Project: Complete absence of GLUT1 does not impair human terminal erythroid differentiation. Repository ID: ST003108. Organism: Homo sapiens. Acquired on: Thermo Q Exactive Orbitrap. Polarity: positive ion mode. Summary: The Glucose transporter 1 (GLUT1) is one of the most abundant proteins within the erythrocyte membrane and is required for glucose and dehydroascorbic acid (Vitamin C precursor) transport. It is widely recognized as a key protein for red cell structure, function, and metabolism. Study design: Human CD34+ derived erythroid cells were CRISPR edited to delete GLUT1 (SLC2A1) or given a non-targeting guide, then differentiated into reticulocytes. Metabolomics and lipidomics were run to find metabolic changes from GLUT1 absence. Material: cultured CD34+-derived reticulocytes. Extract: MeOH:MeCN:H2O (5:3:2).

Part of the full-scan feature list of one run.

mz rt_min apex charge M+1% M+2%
253.0849 0.67 1.3e5 - - -
349.0546 0.67 1.2e5 - - -
466.0053 0.67 1.0e5 - - -
210.1120 0.67 1.0e5 - - -
129.0523 0.67 9.2e4 - - -
421.9572 0.67 9.2e4 - - -
191.0480 0.67 8.8e4 - - -
431.9947 0.67 8.7e4 - - -
407.9818 0.67 8.3e4 - - -
650.0903 0.67 8.2e4 - - -
336.0656 0.67 7.7e4 - - -
247.1661 0.67 7.1e4 - - -
194.9666 0.67 7.1e4 - - -
118.1228 0.67 6.7e4 - - -
350.0565 0.67 6.6e4 - - -
465.9397 0.67 6.3e4 - - -
351.0402 0.67 6.1e4 - - -
123.0442 0.67 5.5e4 - - -
644.0808 0.67 4.7e4 - - -
198.0970 0.67 2.2e5 - - -
180.0864 0.67 1.4e5 - - -
371.1007 0.67 1.2e5 - - -
192.9870 0.67 1.1e5 - - -
283.0184 0.67 1.1e5 - - -
509.9690 0.67 1.0e5 - - -
163.0600 0.67 1.0e5 - - -
100.9889 0.67 7.4e4 - - -
173.0209 0.67 6.2e4 - - -
434.7793 0.67 6.2e4 - - -
359.0641 0.67 5.1e4 - - -
338.9849 0.68 1.7e5 - - -
171.1490 0.68 1.3e5 - - -
225.0158 0.68 6.7e4 - - -
124.9376 0.68 6.6e4 - - -
298.9924 0.68 5.4e4 - - -
538.9609 0.68 4.7e4 - - -
445.1195 0.68 4.0e4 - - -
357.2489 0.68 3.8e4 - - -
210.9976 0.68 3.0e4 - - -
140.0106 0.69 1.3e5 - - -
113.0001 0.69 1.0e5 - - -
160.9200 0.69 5.6e4 - - -
214.8498 0.69 5.1e4 - - -
284.8882 0.69 4.1e4 - - -
737.2840 0.69 3.6e4 - - -
379.2115 0.70 1.4e5 - - -
212.0429 0.70 1.2e5 - - -
294.8543 0.70 8.7e4 - - -
300.8623 0.70 8.3e4 - - -
214.9690 0.70 5.2e4 - - -
336.8388 0.70 4.7e4 - - -
124.0587 0.70 4.4e4 - - -
352.8126 0.70 4.0e4 - - -
224.8853 0.70 3.0e4 - - -
278.8804 0.70 1.8e5 - - -
262.9065 0.70 1.5e5 - - -
145.0970 0.70 8.4e4 - - -
316.8362 0.70 5.7e4 - - -
98.0606 0.70 5.2e4 - - -
135.0028 0.70 4.7e4 - - -
374.7946 0.70 4.6e4 - - -
398.8392 0.70 4.4e4 - - -
148.0425 0.70 2.9e4 - - -
382.8652 0.70 2.8e4 - - -
305.0003 0.70 2.7e4 - - -
260.8699 0.71 4.0e4 - - -
189.0522 0.72 5.2e4 - - -
240.9247 0.72 2.1e4 - - -
134.0811 0.72 2.0e4 - - -
319.1932 0.72 1.9e4 - - -
148.0967 0.73 5.6e4 - - -
104.0710 0.73 4.2e4 - - -
160.0967 0.73 2.3e4 - - -
200.2008 0.73 1.9e4 - - -
586.1684 0.73 4.2e4 - - -
99.0922 0.73 2.3e4 - - -
284.1634 0.74 1.2e5 1 15 -
317.1960 0.74 5.5e4 - - -
174.9533 0.74 3.9e4 - - -
170.0963 0.74 2.4e4 - - -
464.0178 0.74 1.9e4 - - -
201.0156 0.74 1.9e4 - - -
177.9576 0.74 1.8e4 - - -
182.0289 0.75 8.1e4 - - -
129.1023 0.75 2.7e4 - - -
185.9793 0.75 1.7e4 - - -
88.0763 0.76 1.3e5 - - -
76.0765 0.76 7.5e4 - - -
744.0814 0.76 5.3e4 - - -
117.1025 0.77 9.2e4 - - -
133.9301 0.77 3.0e4 - - -
106.0866 0.77 2.6e4 - - -
125.0234 0.77 1.3e4 - - -
159.0130 0.77 5.3e4 - - -
230.9638 0.77 2.0e4 - - -
240.1215 0.77 2.0e4 - - -
233.0587 0.78 1.3e5 - - -
635.1397 0.78 9.3e4 1 28 -
208.9819 0.78 8.7e4 - - -
162.0217 0.78 6.4e4 - - -
356.0757 0.78 5.4e4 - - -
332.0775 0.78 3.5e4 - - -
308.5817 0.78 3.4e4 - - -
460.1826 0.78 3.2e4 - - -
229.9065 0.78 2.7e4 - - -
224.9481 0.78 2.6e4 - - -
136.9311 0.78 2.5e4 - - -
87.0560 0.78 2.4e4 - - -
275.5671 0.78 2.4e4 - - -
484.1160 0.78 2.4e4 - - -
223.0879 0.78 2.0e4 - - -
174.9566 0.78 2.0e4 - - -
378.0571 0.78 1.9e4 - - -
546.1890 0.78 2.0e5 1 18 9
200.1027 0.78 1.9e5 1 10 -
372.5444 0.78 1.3e5 2 27 -
412.1378 0.78 4.9e4 - - -
362.0100 0.78 3.6e4 - - -
76.0226 0.78 3.4e4 - - -
290.0799 0.78 3.3e4 - - -
651.1138 0.78 3.2e4 - - -
184.0794 0.78 2.9e4 - - -
116.0167 0.78 2.5e4 - - -
251.0689 0.78 2.4e4 - - -
459.9863 0.78 2.3e4 - - -
142.0320 0.78 2.3e4 - - -
350.0569 0.78 2.2e4 - - -
373.0971 0.78 2.1e4 - - -
389.1109 0.78 2.1e4 - - -
291.0639 0.78 2.1e4 - - -
299.0131 0.78 2.0e4 - - -
141.0850 0.78 1.6e4 - - -
133.0318 0.79 2.2e4 - - -
272.0524 0.79 2.0e4 - - -
211.9404 0.79 1.9e4 - - -
171.1378 0.79 1.7e4 - - -
245.0763 0.79 1.6e4 - - -
352.1165 0.80 4.2e4 - - -
93.6024 0.80 2.2e4 - - -
337.1595 0.80 2.1e4 - - -
741.1940 0.80 2.0e4 - - -
745.0833 0.80 1.6e4 - - -
172.9769 0.80 2.0e5 - - -
470.1433 0.80 1.9e5 1 20 -
320.0905 0.80 1.4e5 - - -
396.1429 0.80 1.1e5 - - -
234.0969 0.80 6.4e4 - - -
358.0465 0.80 4.3e4 - - -
68.9979 0.80 3.8e4 - - -
131.0339 0.80 3.5e4 - - -
85.0893 0.80 3.2e4 - - -
142.9665 0.80 2.4e4 - - -
115.0869 0.80 2.4e4 - - -
151.9373 0.80 2.3e4 - - -
191.0482 0.80 2.3e4 - - -
342.0728 0.80 2.2e4 - - -
135.0028 0.80 2.2e4 - - -
233.1128 0.80 1.9e4 - - -
131.9298 0.81 2.7e5 - - -
139.0025 0.81 2.4e5 - - -
193.0341 0.81 2.2e5 - - -
328.0745 0.81 1.7e5 1 13 -
111.0080 0.81 1.7e5 - - -
147.0287 0.81 1.6e5 - - -
263.0874 0.81 1.4e5 - - -
193.9299 0.81 1.3e5 - - -
344.0491 0.81 1.2e5 - - -
133.9268 0.81 8.2e4 - - -
313.0636 0.81 7.7e4 - - -
410.1221 0.81 7.1e4 - - -
149.9403 0.81 7.1e4 - - -
168.0133 0.81 6.2e4 - - -
329.0376 0.81 5.5e4 - - -
256.0807 0.81 5.3e4 - - -
291.9506 0.81 5.2e4 - - -
446.0833 0.81 4.5e4 - - -
171.0262 0.81 4.4e4 - - -
150.0582 0.81 4.4e4 - - -
238.0706 0.81 4.3e4 - - -
275.0952 0.81 3.3e4 - - -
281.0505 0.81 3.1e4 - - -
366.0964 0.81 2.9e4 - - -
158.0447 0.81 2.9e4 - - -
159.0399 0.81 2.8e4 - - -
226.0707 0.81 2.5e4 - - -
281.9221 0.81 2.5e4 - - -
453.1141 0.81 2.3e4 - - -
462.0571 0.81 2.3e4 - - -
150.0266 0.81 2.0e4 - - -
235.1691 0.81 1.9e4 - - -
629.1594 0.81 1.9e4 - - -
158.0923 0.81 1.8e4 - - -
651.1407 0.81 1.7e4 - - -
97.0765 0.81 1.6e4 - - -
492.1246 0.81 1.6e4 - - -
289.0660 0.81 1.5e4 - - -
148.9324 0.81 1.5e4 - - -
158.1174 0.81 1.4e4 - - -
116.0345 0.81 1.4e4 - - -
227.2001 0.81 1.3e4 - - -
